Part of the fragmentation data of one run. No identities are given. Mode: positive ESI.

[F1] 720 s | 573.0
(85.2 18) (89.1 100) (95.2 9) (133.2 61) (173.5 9)
(177.3 22) (229.4 14) (273.5 9) (555.9 9) (556.0 44)
(557.0 19) (572.9 13) (572.9 14) (573.0 31)

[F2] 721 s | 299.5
(95.2 7) (109.2 6) (133.2 6) (147.3 6) (151.3 6)
(203.4 15) (213.4 7) (221.4 19) (231.4 12) (249.4 100)
(250.4 5) (267.5 26) (281.5 6) (285.5 7)

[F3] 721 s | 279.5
(69.1 4) (131.2 4) (145.2 24) (159.3 21) (163.3 4)
(191.3 14) (201.4 23) (205.3 6) (219.3 6) (219.4 8)
(247.4 100) (248.4 4) (279.4 15) (279.5 6)

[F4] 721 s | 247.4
(107.2 9) (117.2 9) (119.2 13) (131.2 17) (145.2 68)
(159.3 53) (163.3 10) (173.3 10) (191.3 25) (201.4 43)
(205.3 11) (219.4 14) (247.4 100) (247.5 13)

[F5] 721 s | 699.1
(81.2 13) (85.1 15) (91.1 12) (95.2 17) (121.2 20)
(135.3 15) (247.5 40) (265.5 99) (266.5 19) (283.5 13)
(339.6 93) (340.6 25) (357.7 100) (358.7 27)

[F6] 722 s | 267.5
(67.1 8) (69.1 8) (81.2 14) (95.2 16) (99.1 9)
(109.2 9) (119.2 9) (133.2 11) (137.2 11) (165.3 11)
(221.4 12) (249.4 100) (267.4 11) (267.5 26)

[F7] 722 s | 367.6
(81.2 8) (95.2 11) (109.2 10) (119.2 7) (121.2 9)
(133.2 9) (135.3 8) (137.2 8) (285.5 13) (303.5 10)
(317.5 11) (335.6 10) (367.6 100) (367.6 14)

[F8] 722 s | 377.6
(69.1 52) (71.2 30) (81.2 57) (83.2 58) (95.2 62)
(97.2 47) (109.2 40) (133.2 28) (245.5 66) (263.5 72)
(299.6 43) (377.6 41) (377.6 100) (377.7 44)

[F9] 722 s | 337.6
(95.2 100) (107.2 22) (109.2 25) (113.2 100) (121.2 25)
(139.2 29) (187.3 23) (227.4 30) (241.4 31) (287.5 77)
(301.5 37) (305.5 27) (319.5 38) (337.6 30)

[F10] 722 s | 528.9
(71.2 20) (85.2 25) (89.1 100) (133.2 77) (177.3 26)
(229.4 17) (254.4 18) (371.6 16) (511.9 54) (512.9 29)
(528.8 17) (528.8 23) (528.9 30) (529.0 18)

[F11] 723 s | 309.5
(69.1 9) (81.2 7) (95.2 7) (109.2 7) (121.2 7)
(147.3 7) (193.3 7) (203.4 9) (221.4 24) (249.4 43)
(277.5 100) (277.5 8) (278.5 9) (309.5 7)

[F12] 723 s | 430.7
(81.2 43) (121.2 59) (135.3 33) (173.5 43) (273.5 41)
(291.5 48) (319.5 54) (323.5 33) (351.6 100) (383.6 37)
(383.6 35) (383.6 83) (401.6 35) (415.7 43)

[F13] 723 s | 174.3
(57.1 1) (91.1 2) (106.2 3) (117.2 3) (118.2 11)
(130.2 3) (131.2 3) (132.2 27) (144.2 9) (145.2 8)
(146.2 2) (158.3 6) (159.3 9) (174.3 100)

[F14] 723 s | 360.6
(81.2 37) (83.2 28) (95.2 27) (97.2 21) (109.2 43)
(123.2 72) (125.2 20) (133.2 23) (187.3 100) (189.3 23)
(201.3 37) (203.3 19) (265.5 33) (311.5 69)

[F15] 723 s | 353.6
(95.2 55) (109.2 34) (119.2 28) (121.2 33) (139.2 26)
(149.2 36) (171.3 69) (243.4 27) (259.4 100) (271.4 35)
(275.5 69) (303.5 37) (305.5 45) (321.5 43)

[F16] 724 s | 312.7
(60.1 5) (81.2 3) (95.2 5) (109.2 3) (121.2 3)
(135.3 3) (217.4 5) (235.4 4) (245.4 4) (253.5 4)
(263.5 25) (281.5 13) (295.5 4) (312.7 100)

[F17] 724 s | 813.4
(95.2 3) (109.2 3) (123.2 2) (173.5 3) (191.2 2)
(239.5 8) (298.6 2) (313.6 100) (314.6 27) (465.7 5)
(539.8 15) (540.8 5) (552.1 37) (553.1 26)

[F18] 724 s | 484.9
(71.2 20) (85.2 22) (89.1 100) (95.2 9) (133.2 59)
(173.5 20) (177.3 23) (229.4 11) (327.5 17) (467.8 63)
(468.8 17) (484.7 11) (484.8 11) (484.9 18)

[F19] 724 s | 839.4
(95.2 10) (109.2 6) (173.5 6) (265.5 6) (313.6 100)
(314.6 27) (339.6 77) (340.6 27) (465.7 7) (539.8 14)
(540.8 7) (578.1 57) (579.1 50) (583.8 10)

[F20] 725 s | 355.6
(69.1 7) (83.2 23) (95.2 15) (99.1 21) (101.2 15)
(109.2 23) (123.2 13) (143.2 17) (151.3 10) (199.3 100)
(255.4 39) (260.4 7) (299.5 18) (355.6 22)

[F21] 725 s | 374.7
(69.1 36) (81.2 38) (95.2 57) (97.2 31) (107.2 29)
(109.2 63) (121.2 33) (123.2 38) (125.2 34) (279.5 93)
(307.5 63) (325.6 100) (343.6 33) (374.7 39)

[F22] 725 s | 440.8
(71.2 21) (85.2 24) (89.1 100) (129.2 10) (130.2 10)
(133.2 59) (173.5 6) (174.2 9) (177.3 20) (229.4 13)
(273.5 6) (283.5 28) (423.8 96) (424.8 18)

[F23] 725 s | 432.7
(95.2 23) (97.2 22) (111.2 23) (125.2 49) (129.2 33)
(139.2 35) (185.3 24) (189.3 67) (199.3 44) (203.3 100)
(221.4 65) (253.4 42) (271.5 27) (285.5 37)

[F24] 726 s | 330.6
(69.1 8) (95.2 12) (111.2 8) (121.2 9) (135.3 8)
(196.4 14) (248.4 8) (253.5 24) (263.5 30) (266.4 28)
(281.5 100) (282.5 13) (284.5 36) (299.5 9)

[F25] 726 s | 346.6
(95.2 4) (113.2 4) (125.2 3) (135.3 4) (177.3 4)
(195.4 24) (201.4 4) (237.4 10) (247.4 7) (265.4 30)
(269.5 5) (283.5 100) (284.5 11) (297.5 22)

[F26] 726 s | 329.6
(81.2 10) (95.2 12) (97.2 8) (109.2 10) (113.2 11)
(121.2 11) (135.3 9) (195.4 41) (237.4 19) (247.4 13)
(265.4 75) (281.5 23) (283.5 100) (284.5 10)

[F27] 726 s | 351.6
(71.2 6) (81.2 4) (85.2 7) (89.1 27) (95.2 5)
(119.2 4) (133.2 13) (151.2 3) (195.3 15) (301.5 3)
(319.5 6) (335.6 28) (351.6 100) (351.6 16)

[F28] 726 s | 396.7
(71.2 23) (83.2 5) (85.2 26) (89.1 100) (130.2 10)
(133.2 57) (151.2 5) (177.3 15) (195.3 4) (229.4 11)
(239.4 34) (273.5 5) (379.7 89) (380.7 19)

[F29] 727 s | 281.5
(81.2 9) (95.2 13) (121.2 9) (123.2 11) (133.2 10)
(135.3 11) (137.2 14) (147.3 9) (203.4 15) (221.4 31)
(231.4 11) (249.4 100) (263.5 14) (281.5 33)

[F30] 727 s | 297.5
(57.1 24) (69.1 25) (81.2 40) (93.2 28) (95.2 55)
(107.2 25) (109.2 37) (121.2 33) (135.3 29) (195.4 82)
(237.4 43) (247.4 27) (265.4 100) (283.5 68)

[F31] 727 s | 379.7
(71.2 13) (81.2 9) (85.2 9) (89.1 45) (95.2 13)
(109.2 9) (109.2 10) (133.2 25) (169.3 17) (195.3 12)
(213.4 21) (347.6 17) (379.6 18) (379.6 100)

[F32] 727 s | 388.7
(81.2 24) (95.2 33) (109.2 20) (144.2 19) (261.4 28)
(289.5 57) (293.5 21) (293.5 22) (307.5 19) (321.5 100)
(321.6 33) (322.5 19) (339.6 38) (357.6 47)

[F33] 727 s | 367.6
(81.2 9) (95.2 11) (107.2 6) (109.2 8) (121.2 9)
(123.2 6) (133.2 6) (135.3 5) (161.3 5) (317.5 9)
(327.5 16) (335.6 9) (367.6 100) (367.6 7)

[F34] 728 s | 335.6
(71.2 30) (85.2 29) (89.1 100) (107.2 4) (130.2 9)
(133.2 38) (151.2 7) (173.5 5) (177.3 8) (195.3 31)
(259.4 4) (303.5 6) (335.6 23) (335.6 15)

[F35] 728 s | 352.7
(71.2 25) (83.2 4) (85.2 23) (89.1 100) (107.2 6)
(130.2 4) (133.2 40) (151.2 7) (177.3 11) (195.3 49)
(229.4 5) (335.6 73) (336.6 17) (352.6 5)

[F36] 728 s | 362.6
(69.1 24) (101.2 26) (111.2 100) (115.2 66) (129.2 61)
(129.2 37) (135.3 25) (143.2 77) (153.3 37) (161.2 49)
(185.3 35) (281.5 19) (313.5 20) (331.5 40)

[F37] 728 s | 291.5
(57.1 45) (69.1 2) (71.2 37) (73.1 2) (83.2 3)
(85.2 32) (89.1 100) (107.2 5) (130.2 8) (133.2 21)
(151.2 43) (173.5 2) (291.5 4) (291.5 3)

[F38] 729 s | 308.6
(59.1 4) (71.2 31) (83.2 4) (85.2 25) (89.1 100)
(107.2 4) (130.2 5) (133.2 30) (151.2 84) (173.5 3)
(229.4 5) (277.5 5) (291.5 44) (292.5 3)

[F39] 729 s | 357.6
(81.2 15) (83.2 9) (95.2 21) (107.2 9) (109.2 23)
(121.2 11) (133.2 9) (227.4 13) (228.4 18) (277.5 8)
(279.5 8) (289.5 9) (357.6 16) (357.6 100)

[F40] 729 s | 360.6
(81.2 37) (95.2 66) (109.2 42) (123.2 47) (153.2 38)
(215.4 31) (233.4 34) (251.4 21) (261.4 40) (265.5 100)
(266.5 19) (279.5 98) (311.5 99) (343.6 19)

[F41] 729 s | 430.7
(81.2 25) (95.2 36) (107.2 25) (109.2 32) (120.2 47)
(159.2 26) (303.5 74) (345.6 34) (349.6 100) (363.6 26)
(381.6 80) (399.6 30) (413.7 42) (430.7 27)

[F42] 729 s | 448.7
(107.2 41) (137.2 69) (137.2 53) (151.2 100) (165.3 59)
(179.3 52) (183.3 56) (197.3 70) (201.3 80) (211.3 48)
(215.3 54) (229.4 67) (399.6 42) (448.7 48)

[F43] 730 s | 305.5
(105.2 6) (119.2 34) (131.2 3) (133.2 12) (143.2 6)
(145.2 2) (161.3 20) (175.3 3) (191.3 2) (245.4 18)
(255.4 4) (273.5 100) (274.5 7) (305.5 10)

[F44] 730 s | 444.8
(89.1 43) (121.2 35) (133.2 36) (165.3 32) (199.3 62)
(233.4 17) (277.5 18) (299.5 67) (311.6 19) (315.5 100)
(316.5 17) (399.6 94) (427.7 65) (444.7 34)

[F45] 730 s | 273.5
(105.2 16) (119.2 61) (131.2 8) (133.2 28) (143.2 10)
(145.2 8) (161.3 38) (171.3 8) (175.3 6) (213.3 10)
(245.4 21) (255.4 9) (273.4 9) (273.5 100)

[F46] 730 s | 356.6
(81.2 4) (89.1 17) (93.2 6) (95.1 4) (95.2 3)
(109.2 4) (121.2 44) (133.2 12) (139.2 5) (147.2 3)
(165.3 35) (227.4 100) (228.4 12) (289.5 3)

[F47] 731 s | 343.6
(67.1 36) (81.2 67) (95.2 86) (109.2 86) (121.2 40)
(123.2 39) (133.2 38) (135.3 40) (153.2 51) (215.4 64)
(233.4 57) (261.4 56) (265.5 85) (279.5 100)

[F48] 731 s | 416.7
(199.3 13) (289.5 30) (299.5 15) (307.5 22) (317.5 65)
(318.5 12) (321.6 13) (331.6 10) (335.6 100) (336.6 14)
(349.6 43) (367.6 21) (381.6 10) (399.6 14)

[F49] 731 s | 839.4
(95.2 11) (173.5 10) (173.5 23) (239.5 10) (313.6 100)
(314.6 41) (339.6 79) (340.6 33) (421.7 9) (539.8 16)
(565.9 10) (578.1 55) (579.1 57) (583.8 9)

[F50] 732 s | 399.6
(83.2 20) (99.1 12) (101.2 17) (125.1 4) (142.3 5)
(143.2 14) (173.5 3) (173.5 5) (199.3 100) (200.3 6)
(243.3 4) (299.5 72) (300.5 8) (399.6 26)

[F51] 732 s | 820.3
(147.1 6) (173.5 3) (173.5 3) (221.3 3) (321.5 12)
(322.5 2) (421.7 100) (422.7 32)

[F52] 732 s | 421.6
(141.2 1) (147.1 20) (203.2 4) (221.3 9) (257.4 1)
(321.5 27) (322.5 3) (421.6 100) (421.7 1) (421.7 1)

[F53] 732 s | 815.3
(173.5 6) (199.3 45) (239.5 4) (299.5 39) (300.5 9)
(313.6 45) (314.6 26) (315.6 12) (399.6 100) (400.7 37)
(541.8 6) (552.1 13) (553.1 11) (554.1 16)

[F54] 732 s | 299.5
(57.1 64) (69.1 24) (83.2 37) (95.2 31) (121.2 32)
(133.2 28) (147.3 26) (199.3 49) (203.4 41) (221.4 38)
(249.4 99) (267.5 47) (285.5 100) (299.5 39)

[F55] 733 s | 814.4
(109.2 7) (199.3 25) (239.5 10) (299.5 34) (313.6 100)
(314.6 76) (315.6 13) (399.6 78) (539.8 8) (540.8 22)
(541.8 7) (552.1 25) (553.1 59) (554.1 24)

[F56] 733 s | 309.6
(69.1 100) (71.2 40) (81.2 58) (83.2 79) (95.2 64)
(97.2 69) (109.2 63) (111.2 39) (123.2 51) (137.3 33)
(161.3 37) (250.5 36) (273.5 40) (291.6 33)

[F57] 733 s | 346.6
(81.2 16) (95.2 22) (109.2 21) (121.2 17) (143.2 20)
(155.3 32) (201.4 14) (209.4 37) (219.4 20) (237.4 58)
(247.4 39) (265.4 95) (283.5 100) (297.5 58)

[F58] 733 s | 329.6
(81.2 21) (95.2 24) (109.2 19) (135.3 17) (155.3 17)
(169.3 100) (186.3 14) (229.4 39) (246.4 20) (247.4 16)
(263.5 16) (265.4 23) (270.5 25) (283.5 14)

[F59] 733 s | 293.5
(67.1 26) (81.2 44) (93.2 25) (95.2 64) (107.2 29)
(109.2 42) (119.2 29) (121.2 33) (215.4 31) (219.4 56)
(261.4 82) (275.5 32) (293.5 100) (293.5 48)

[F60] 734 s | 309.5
(69.1 100) (71.2 47) (81.2 84) (83.2 88) (95.2 81)
(97.2 78) (109.2 85) (111.2 44) (121.2 46) (123.2 51)
(273.5 40) (277.5 57) (277.5 71) (309.5 54)

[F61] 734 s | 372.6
(81.2 20) (83.2 18) (95.2 23) (109.2 20) (111.2 14)
(121.2 16) (137.2 43) (173.5 20) (277.5 13) (291.5 14)
(305.5 100) (306.5 18) (323.5 34) (372.7 43)

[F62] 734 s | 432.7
(81.2 52) (95.2 55) (107.2 53) (109.2 52) (121.2 55)
(135.3 43) (139.2 72) (167.2 100) (315.5 46) (333.6 73)
(351.6 57) (365.6 71) (383.6 61) (432.7 41)

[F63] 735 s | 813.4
(95.2 3) (109.2 3) (173.5 2) (191.2 3) (239.5 9)
(313.6 100) (314.6 28) (465.7 5) (466.7 2) (539.8 15)
(540.8 6) (552.1 43) (553.1 27)

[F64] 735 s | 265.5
(55.1 23) (67.1 52) (81.2 64) (83.1 45) (93.2 40)
(95.2 65) (107.2 29) (109.2 46) (111.2 100) (121.2 28)
(135.3 24) (209.4 32) (237.4 28) (265.4 86)

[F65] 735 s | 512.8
(73.1 13) (81.2 12) (89.1 100) (109.2 21) (121.2 14)
(133.2 86) (133.2 18) (145.2 12) (177.3 23) (283.5 30)
(327.5 98) (363.7 27) (512.8 18) (512.9 18)

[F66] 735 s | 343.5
(81.2 35) (95.2 45) (101.2 16) (109.2 24) (121.2 16)
(123.2 18) (129.2 86) (133.2 15) (215.4 26) (233.4 23)
(241.4 100) (242.4 16) (265.5 37) (311.5 97)

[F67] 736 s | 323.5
(81.2 41) (93.2 44) (95.2 49) (109.2 48) (111.2 41)
(139.2 83) (167.2 40) (209.4 50) (245.4 65) (265.4 73)
(273.5 50) (283.5 92) (291.5 100) (323.6 44)

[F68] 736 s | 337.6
(69.1 21) (81.2 27) (95.2 28) (121.2 19) (133.2 23)
(137.2 33) (139.2 100) (197.3 46) (259.5 18) (273.5 20)
(277.5 26) (287.5 24) (305.5 69) (337.6 19)

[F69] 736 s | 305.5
(67.1 29) (69.1 27) (81.2 65) (95.2 73) (107.2 43)
(109.2 59) (119.2 26) (121.2 33) (133.2 33) (173.5 35)
(257.4 40) (275.4 37) (275.5 42) (275.5 100)

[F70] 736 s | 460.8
(81.2 22) (93.2 14) (95.2 26) (107.2 13) (109.2 21)
(121.2 22) (123.2 17) (133.2 18) (135.3 13) (411.7 15)
(443.7 17) (460.7 19) (460.8 100) (460.9 15)

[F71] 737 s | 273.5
(91.1 15) (93.2 13) (95.2 13) (105.2 19) (107.2 15)
(119.2 23) (133.2 28) (145.2 18) (147.2 13) (153.2 17)
(157.3 13) (161.3 68) (245.4 28) (273.5 100)

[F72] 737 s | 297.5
(81.2 39) (83.1 25) (93.2 24) (95.2 48) (107.2 27)
(109.2 32) (111.2 70) (121.2 33) (209.4 77) (237.4 46)
(247.4 29) (265.4 100) (279.5 23) (283.5 64)

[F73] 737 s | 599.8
(117.2 2) (173.5 3) (175.2 3) (197.2 2) (251.3 67)
(252.3 9) (263.3 10) (291.4 100) (292.4 17) (332.4 2)
(349.5 13) (350.5 3) (599.9 5)

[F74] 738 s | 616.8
(95.2 2) (173.5 6) (175.2 3) (251.3 63) (252.3 8)
(263.3 10) (291.4 100) (292.4 15) (349.5 23) (350.5 6)
(599.8 8) (600.8 3) (616.9 5) (617.0 3)

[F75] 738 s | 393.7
(89.1 9) (95.2 13) (105.2 10) (107.2 10) (109.2 10)
(133.2 13) (139.2 9) (167.2 11) (195.3 16) (361.6 15)
(361.6 10) (393.6 24) (393.6 18) (393.7 100)

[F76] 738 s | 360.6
(67.1 19) (81.2 28) (95.2 35) (109.2 19) (135.3 19)
(215.4 36) (233.4 39) (235.4 16) (261.4 20) (265.5 100)
(266.5 15) (279.5 24) (297.5 17) (311.5 33)

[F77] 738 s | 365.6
(81.2 1) (95.2 2) (109.2 2) (133.2 2) (135.3 1)
(159.3 1) (173.5 1) (173.5 2) (315.5 2) (333.5 2)
(333.6 2) (365.5 2) (365.6 100) (365.6 11)

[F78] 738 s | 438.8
(89.1 30) (95.2 13) (109.2 14) (133.2 25) (184.3 78)
(239.4 47) (262.5 13) (322.6 38) (378.7 15) (392.7 100)
(393.7 23) (420.7 18) (438.7 12) (438.8 41)

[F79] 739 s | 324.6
(69.1 6) (81.2 5) (93.2 5) (95.2 9) (109.2 9)
(121.2 19) (126.2 5) (138.3 64) (154.3 6) (186.3 12)
(233.4 4) (275.5 7) (293.5 6) (324.6 100)

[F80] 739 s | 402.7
(71.2 57) (81.2 68) (95.2 88) (99.2 69) (109.2 60)
(120.2 79) (121.2 57) (137.2 64) (173.3 52) (275.5 51)
(335.6 60) (353.6 72) (402.6 54) (402.7 100)

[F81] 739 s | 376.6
(83.2 25) (97.2 38) (107.2 17) (125.2 53) (126.2 31)
(189.3 62) (190.3 35) (203.3 100) (204.3 99) (217.4 20)
(218.4 21) (275.5 24) (293.5 16) (346.6 43)

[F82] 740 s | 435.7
(81.2 4) (95.2 7) (107.2 5) (109.2 5) (119.2 4)
(121.2 5) (133.2 4) (387.6 6) (403.6 4) (417.7 4)
(435.6 4) (435.7 6) (435.7 100) (435.7 5)

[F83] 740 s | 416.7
(95.2 9) (161.3 9) (229.4 15) (243.4 15) (289.5 16)
(307.5 46) (308.5 9) (317.5 71) (318.5 12) (335.6 100)
(336.6 17) (349.6 41) (367.6 16) (385.6 20)

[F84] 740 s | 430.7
(95.2 23) (109.2 21) (121.2 16) (303.5 61) (313.5 17)
(331.6 100) (332.6 16) (335.6 16) (349.6 97) (350.6 16)
(363.6 65) (364.6 14) (381.6 59) (395.7 17)

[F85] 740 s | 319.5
(67.1 13) (81.2 13) (107.2 16) (109.2 14) (149.2 13)
(161.2 51) (163.2 17) (231.4 62) (233.4 21) (259.4 20)
(279.4 39) (287.4 100) (319.5 43) (319.5 32)

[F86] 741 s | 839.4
(95.2 9) (109.2 7) (173.5 28) (239.5 7) (265.5 10)
(313.6 100) (314.6 30) (339.6 74) (340.6 22) (539.8 13)
(540.8 11) (578.1 50) (579.1 59) (583.8 10)

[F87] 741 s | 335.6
(69.1 5) (81.2 7) (89.1 5) (95.2 6) (107.2 6)
(109.2 13) (121.2 6) (123.2 3) (131.2 4) (133.2 3)
(303.5 11) (317.6 5) (335.6 100) (335.6 9)

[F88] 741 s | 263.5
(81.2 24) (93.2 16) (95.2 27) (107.2 18) (109.2 18)
(165.3 16) (207.3 23) (217.4 15) (222.4 20) (227.4 15)
(235.4 39) (245.4 19) (263.4 68) (263.5 100)

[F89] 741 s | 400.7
(71.2 45) (81.2 28) (95.2 30) (99.2 38) (107.2 25)
(109.2 32) (120.2 100) (135.3 28) (173.5 27) (317.6 24)
(335.6 24) (335.6 25) (342.6 24) (353.6 27)

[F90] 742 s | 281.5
(69.1 8) (81.2 13) (95.2 14) (107.2 8) (109.2 12)
(119.2 12) (121.2 8) (133.2 9) (147.3 8) (203.4 9)
(235.4 18) (249.4 23) (263.5 100) (281.5 15)

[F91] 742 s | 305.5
(95.2 9) (105.2 8) (107.2 7) (119.2 10) (123.2 7)
(133.2 13) (145.2 10) (161.3 27) (175.3 11) (237.4 7)
(245.4 19) (255.4 23) (273.5 100) (305.5 16)

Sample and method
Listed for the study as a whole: Synechococcus, environmental samples
Acquired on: Orbitrap ID-X
Preparation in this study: Solid-phase extraction (PPL) of marine DOM and algal extracts; LC-MS/MS on Orbitrap ID-X, positive mode, data-dependent MS2.
Study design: Interlaboratory comparison of LC-MS analysis of marine dissolved organic matter and algal extracts. Samples include algal extracts (A), a mixture (M), and dilutions/mixtures thereof, with blanks and QC mixes measured in triplicate in positive mode.
Sample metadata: extract: PPL solid-phase extraction; method: Orbitrap ID-X, positive mode, MS2
Dataset: DOM Interlab-LCMS 2021 - lab13
Keywords: DOM, Interlab study
